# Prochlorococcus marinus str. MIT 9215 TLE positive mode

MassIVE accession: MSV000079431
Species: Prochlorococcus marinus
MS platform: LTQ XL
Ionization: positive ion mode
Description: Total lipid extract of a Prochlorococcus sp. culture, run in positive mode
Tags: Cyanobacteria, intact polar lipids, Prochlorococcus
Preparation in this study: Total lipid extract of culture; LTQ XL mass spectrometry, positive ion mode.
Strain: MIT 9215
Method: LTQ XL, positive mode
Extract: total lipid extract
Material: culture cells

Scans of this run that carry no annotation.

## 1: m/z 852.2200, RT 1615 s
841.602	2
834.402	3
833.647	7
832.976	6
820.149	2
815.449	2
807.630	4
763.215	2
673.061	8
672.072	7
671.061	2
656.667	4
655.694	4
622.145	3
620.711	2
596.646	2
595.406	3
594.390	2
593.771	3
584.361	4
583.286	13
579.722	3
578.623	4
577.629	6
563.510	2
551.450	6
523.617	3
511.148	63
510.140	8
493.503	44
492.890	4
353.355	2
311.322	4
285.289	100
283.169	46
257.212	2

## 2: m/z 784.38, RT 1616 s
767.310	2
766.450	5
765.683	2
749.501	9
748.433	4
575.215	2
559.479	6
558.350	2
557.374	5
556.399	2
555.316	6
551.401	2
541.076	7
540.349	5
539.311	40
538.318	11
537.536	7
523.492	100
522.503	20
521.483	14
519.532	1
514.543	2
513.301	11
512.243	33
511.235	81
465.213	2
438.223	1
437.196	6
331.258	3
313.319	58
312.264	12
311.210	13
303.221	1
287.255	3
286.222	17
285.224	67

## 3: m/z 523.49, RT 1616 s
313.364	8
285.338	6
257.253	6
239.098	80
212.246	12
211.165	100
193.071	4
150.167	3

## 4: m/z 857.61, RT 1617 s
696.579	3
695.500	9
657.478	2
632.394	28
631.408	100
630.380	10
629.341	39
603.434	4
515.228	2
514.298	1
513.125	1
470.369	1
469.314	7
468.323	1
467.373	3
405.236	2
347.160	2
286.359	2
285.318	1

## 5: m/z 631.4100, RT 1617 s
575.335	1
529.256	1
487.324	1
470.347	22
469.293	100
468.257	10
467.232	2
406.127	2
405.120	19
403.220	2
365.193	2
363.066	2
348.248	1
347.145	11

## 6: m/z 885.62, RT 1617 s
724.537	2
723.531	5
722.572	3
721.485	6
659.427	2
658.361	9
657.422	25
656.588	11
655.410	17
633.356	5
632.399	33
631.420	100
630.538	10
629.404	16
495.395	2
493.295	1
470.306	2
469.276	7
405.278	2
347.148	1

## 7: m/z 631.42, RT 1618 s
487.229	2
470.306	24
469.261	100
467.326	2
406.180	3
405.154	16
403.184	2
365.159	1
363.190	2
348.248	1
347.119	11

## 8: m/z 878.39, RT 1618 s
859.633	2
699.373	4
698.754	8
698.066	2
697.421	1
696.166	1
681.630	17
680.965	5
663.448	1
603.510	1
579.551	1
577.648	2
537.468	43
536.848	47
535.473	12
519.454	63
518.721	8
517.468	7
311.355	14
309.244	46
285.229	100
283.190	13

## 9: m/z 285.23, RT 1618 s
229.131	100
211.100	60
193.154	12
163.172	2
153.100	3
151.172	1
137.085	35
135.042	2
131.028	9
123.041	57
121.064	4
117.047	12
115.005	3
111.021	27
110.003	2
109.012	50
107.090	3
102.996	18
100.998	3
96.975	40
95.017	90
88.927	12
84.953	5
83.017	9
80.919	31
79.014	6

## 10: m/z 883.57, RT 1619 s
722.603	5
721.553	11
720.650	1
702.798	4
701.772	5
700.841	3
658.476	4
657.393	13
656.401	14
655.410	45
632.388	30
631.401	100
630.507	14
629.388	39
542.263	1
541.066	20
540.246	16
539.542	5
538.858	4
524.532	2
523.534	13
522.581	8
521.453	3
493.359	3
470.327	1
469.387	7
467.420	2
405.133	4
347.197	2
314.374	1
313.373	11
312.268	7
311.273	9
287.295	3
286.259	8
285.227	15

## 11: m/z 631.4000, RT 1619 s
575.370	2
487.261	1
470.439	20
469.349	100
468.436	11
467.412	2
421.197	1
406.220	4
405.180	19
403.114	2
365.215	2
363.235	2
348.295	3
347.163	10

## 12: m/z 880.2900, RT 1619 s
700.974	1
700.036	6
699.071	15
698.208	8
682.401	7
681.436	11
663.534	1
655.512	3
629.451	8
539.399	10
538.388	25
537.286	63
536.267	7
521.468	6
520.446	21
519.429	40
379.318	1
313.316	1
312.305	3
311.279	21
310.262	8
309.251	34
286.256	18
285.216	100
283.228	11

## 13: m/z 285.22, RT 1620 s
229.163	100
212.037	10
211.102	59
193.186	11
187.166	3
167.172	1
159.053	6
152.167	2
142.971	2
138.991	3
137.051	37
136.080	2
135.004	2
131.009	6
123.962	5
122.940	36
120.927	3
117.031	6
115.013	4
112.049	2
111.035	22
110.004	4
109.054	58
103.030	17
99.110	6
98.084	1
97.021	29
96.097	10
94.935	92
92.981	2
90.014	2
89.020	5
85.051	9
83.983	2
82.871	9
80.997	49

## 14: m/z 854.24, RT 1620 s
673.946	12
672.870	24
672.097	6
656.405	3
655.421	4
512.139	36
511.085	96
510.192	6
494.469	22
493.468	38
311.275	2
286.226	24
285.233	100
284.246	14
283.180	49
257.289	2

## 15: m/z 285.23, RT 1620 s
230.161	20
229.199	100
227.088	2
212.043	5
211.138	39
210.184	17
209.242	8
193.222	3
192.166	16
187.191	1
153.146	3
151.163	3
145.038	5
137.046	20
135.068	8
131.046	3
124.082	4
123.006	25
122.039	6
121.044	4
117.034	5
111.963	3
111.077	18
110.144	7
109.053	56
107.101	2
102.940	6
97.938	2
97.028	26
96.092	6
95.006	56
92.996	2
88.998	8
85.028	9
82.902	12
78.939	3

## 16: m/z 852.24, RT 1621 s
672.820	17
671.729	2
655.622	6
583.326	5
579.674	1
579.037	2
551.604	1
511.302	71
510.619	22
509.332	2
493.489	64
447.265	2
311.185	2
285.322	100
283.202	47
257.234	2

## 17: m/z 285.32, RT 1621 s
246.905	4
229.167	100
211.128	55
209.101	7
159.100	3
151.002	5
139.086	2
136.924	23
131.172	2
127.130	1
125.161	1
122.842	38
117.140	1
111.065	14
108.955	41
102.880	13
101.023	2
98.879	1
97.062	13
94.923	59
93.006	4
89.067	4
85.058	3
83.003	9
80.962	20
78.933	1

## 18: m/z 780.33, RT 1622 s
763.412	85
762.648	34
750.297	4
747.671	5
745.586	21
744.706	5
719.463	5
703.022	3
613.475	3
593.236	6
579.397	6
555.429	12
553.257	10
551.556	5
537.410	5
536.384	18
535.367	25
527.242	12
519.464	48
518.462	14
517.847	6
511.316	100
510.533	9
509.254	4
483.131	3
437.092	4
353.185	3
343.161	4
327.256	4
309.376	37
305.174	13
303.196	4
299.095	4
285.205	92
283.293	7
235.079	7

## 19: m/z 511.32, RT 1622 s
493.347	2
475.111	6
436.950	4
419.230	3
327.371	9
326.157	4
285.260	100
264.987	23
227.200	3
211.003	25
209.170	7
191.056	22
188.822	2
188.017	1
183.194	4

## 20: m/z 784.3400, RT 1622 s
766.327	6
765.380	4
751.680	1
750.555	1
749.549	7
748.735	4
747.881	2
559.590	3
558.507	1
557.379	4
556.458	3
555.364	4
541.140	9
540.393	7
539.315	35
538.394	12
537.327	5
523.513	100
522.492	19
521.457	8
520.370	2
514.303	2
513.348	8
512.294	31
511.233	76
465.213	3
438.204	1
437.176	8
331.324	2
329.290	1
313.294	55
312.373	12
311.311	17
287.246	2
286.212	14
285.251	59

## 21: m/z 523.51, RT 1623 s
402.412	17
287.855	5
286.307	33
285.156	41
239.160	49
238.256	22
221.154	19
218.896	9
212.103	12
211.132	100
193.042	14
151.125	6

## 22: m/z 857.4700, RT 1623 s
696.529	3
695.515	9
657.476	1
632.379	26
631.398	100
630.556	14
629.388	40
603.470	3
514.029	1
512.928	1
496.534	1
470.399	1
469.348	6
467.251	3
405.172	2
347.121	2
286.232	1
285.260	2

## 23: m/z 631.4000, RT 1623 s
575.410	1
487.416	1
470.323	21
469.310	100
468.467	12
467.315	2
421.185	1
406.262	3
405.177	20
403.099	2
365.160	2
363.129	2
348.264	1
347.159	12
243.164	2

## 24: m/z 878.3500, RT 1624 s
698.758	15
697.585	4
696.444	2
681.452	15
680.276	2
679.367	3
663.527	3
603.590	1
579.572	1
577.699	3
537.109	99
535.333	30
519.549	62
518.463	11
517.437	23
493.414	1
471.212	1
311.334	14
310.190	2
309.237	52
285.276	100
283.276	17

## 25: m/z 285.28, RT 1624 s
229.257	100
211.160	35
210.061	3
193.047	3
187.116	4
181.101	3
165.174	1
163.040	1
159.190	8
145.079	2
137.037	32
135.028	2
125.130	4
122.863	51
112.885	1
110.989	28
108.997	52
107.097	1
101.029	2
98.921	2
97.050	20
94.989	73
88.975	6
85.102	8
83.029	11
80.906	20

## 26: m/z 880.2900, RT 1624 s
719.451	1
701.173	1
699.999	10
698.879	20
697.835	4
682.465	5
681.503	14
663.357	1
655.483	8
629.384	18
579.520	1
577.803	1
539.370	6
538.397	35
537.250	70
536.401	10
535.218	1
521.620	10
520.499	23
519.444	48
493.471	1
467.365	1
447.065	2
312.340	3
311.347	21
310.271	10
309.294	37
286.352	16
285.269	100
284.218	3
283.264	13

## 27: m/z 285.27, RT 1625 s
230.131	14
229.217	100
212.229	8
211.077	52
193.157	10
191.972	3
191.110	3
187.109	3
173.077	3
151.040	4
150.112	5
145.068	4
142.888	1
138.081	6
137.080	20
135.056	2
130.965	4
124.006	9
123.063	48
120.949	2
116.917	2
112.147	5
111.067	17
108.989	31
106.955	1
104.045	1
103.027	21
99.870	1
98.984	4
97.049	20
96.012	6
94.911	66
92.952	3
85.010	9
81.014	31
79.025	4

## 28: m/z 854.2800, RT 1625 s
673.882	11
672.775	25
671.611	5
656.556	3
655.502	4
629.445	3
513.203	1
512.133	46
511.119	87
510.157	5
495.513	1
494.487	33
493.491	39
311.262	2
286.268	28
285.260	100
284.254	15
283.232	50
257.276	1

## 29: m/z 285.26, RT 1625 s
230.240	21
229.234	100
212.203	6
211.119	60
210.115	34
192.228	14
191.181	8
173.117	3
159.114	4
150.890	9
145.042	3
138.092	7
137.034	19
136.133	10
130.918	4
123.951	6
123.016	39
117.006	3
113.097	3
112.062	3
111.061	32
110.054	5
109.092	57
102.989	11
98.982	3
97.951	8
97.042	17
96.012	9
95.014	69
92.960	3
88.958	8
85.001	12
82.973	9
81.975	3
80.914	30
78.906	6

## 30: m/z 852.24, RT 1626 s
825.652	1
673.009	7
672.366	12
670.888	2
655.518	6
595.234	2
584.374	2
583.312	8
577.637	1
551.666	1
511.193	73
510.549	15
509.471	3
493.496	58
491.391	2
447.297	2
311.302	2
285.228	100
283.204	51
281.179	1

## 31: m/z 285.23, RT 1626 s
229.145	100
211.237	62
187.128	3
172.978	2
153.047	2
145.036	4
137.152	28
135.029	2
130.971	3
122.985	39
120.973	2
117.069	2
111.015	17
109.063	35
106.881	3
103.039	1
101.139	1
97.126	16
95.023	53
84.975	5
83.059	11
81.022	25
78.915	4

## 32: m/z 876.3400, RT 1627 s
871.545	12
863.697	10
859.612	51
858.765	28
857.657	72
856.999	24
844.772	17
839.853	14
816.064	9
755.316	9
747.479	15
701.483	11
679.762	12
648.547	13
647.091	12
637.190	16
633.712	9
632.479	14
620.463	9
618.324	33
603.569	31
602.481	8
601.448	10
597.291	34
591.625	7
590.990	15
578.527	13
577.482	35
576.608	11
575.635	51
546.537	11
535.296	89
517.497	100
361.241	9
309.251	21
283.188	18

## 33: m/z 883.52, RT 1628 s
722.581	6
721.497	12
720.508	2
719.663	4
702.990	2
702.228	4
701.432	4
700.220	1
658.331	5
657.407	15
656.428	16
655.404	51
632.501	26
631.404	100
630.380	19
629.363	64
541.179	11
540.326	22
539.544	4
538.925	9
524.583	2
523.522	13
522.583	8
521.478	4
493.273	4
470.440	2
469.325	7
467.326	5
405.231	3
347.183	3
313.303	9
312.321	10
311.197	12
287.344	2
286.258	9
285.292	19

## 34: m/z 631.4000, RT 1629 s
575.687	1
487.483	1
470.408	21
469.299	100
468.287	16
467.247	6
406.235	4
405.169	21
404.280	1
403.254	2
366.411	1
365.192	2
363.243	2
348.201	3
347.158	14

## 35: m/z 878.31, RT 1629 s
861.621	1
859.598	3
698.913	9
698.023	2
696.803	14
695.831	1
681.384	14
680.467	6
679.379	12
663.630	1
661.384	2
605.407	1
603.537	2
579.530	2
578.507	3
577.593	4
537.401	44
536.576	49
535.401	100
519.511	54
518.453	29
517.497	70
493.428	1
451.324	1
443.510	2
437.165	1
379.436	1
311.361	13
310.325	5
309.230	57
285.196	72
283.183	21

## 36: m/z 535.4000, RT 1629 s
518.563	38
517.506	100
500.576	1
499.590	7
462.431	17
461.490	31
444.433	14
443.389	37
437.513	4
426.674	2
379.421	1
377.458	3
355.093	2
349.389	2
345.327	3
341.392	1
337.360	3
336.336	1
314.266	1
313.380	2
311.353	3
301.297	1
291.211	3
285.266	4
283.119	6
258.106	1
251.048	1
250.258	1
241.241	1
228.921	2
217.213	2
209.127	1
161.012	2

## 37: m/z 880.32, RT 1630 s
861.564	2
719.537	5
700.303	3
699.302	13
698.627	10
697.902	7
683.564	1
682.419	9
681.351	12
664.295	2
663.349	2
655.448	17
629.394	35
579.458	1
539.380	9
538.469	26
537.332	89
536.327	9
535.454	2
521.555	6
520.524	22
519.497	49
518.669	4
517.451	2
493.369	3
467.408	3
447.418	2
312.342	4
311.250	22
310.260	10
309.269	43
286.274	20
285.250	100
284.276	4
283.205	11

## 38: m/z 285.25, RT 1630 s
266.217	2
238.058	1
230.167	8
229.176	100
212.208	6
211.074	49
187.022	2
159.156	4
151.020	4
138.148	1
137.163	30
134.955	2
130.952	5
125.035	6
123.934	2
123.051	43
121.041	4
116.963	6
114.913	1
111.073	19
109.054	29
103.022	6
101.068	1
97.965	2
96.990	23
96.056	4
95.020	50
93.015	2
89.000	7
86.961	2
85.049	9
83.977	2
82.910	8
81.976	3
80.879	23
78.947	3

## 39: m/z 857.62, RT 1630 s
696.589	3
695.498	8
632.436	25
631.402	100
630.396	12
629.364	38
603.391	3
470.364	2
469.384	7
467.334	3
405.130	2
347.188	1

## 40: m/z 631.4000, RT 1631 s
575.441	1
487.403	1
470.376	19
469.382	100
468.539	12
467.386	2
406.181	3
405.147	19
403.234	2
365.164	1
363.190	2
348.178	2
347.111	9
243.190	1
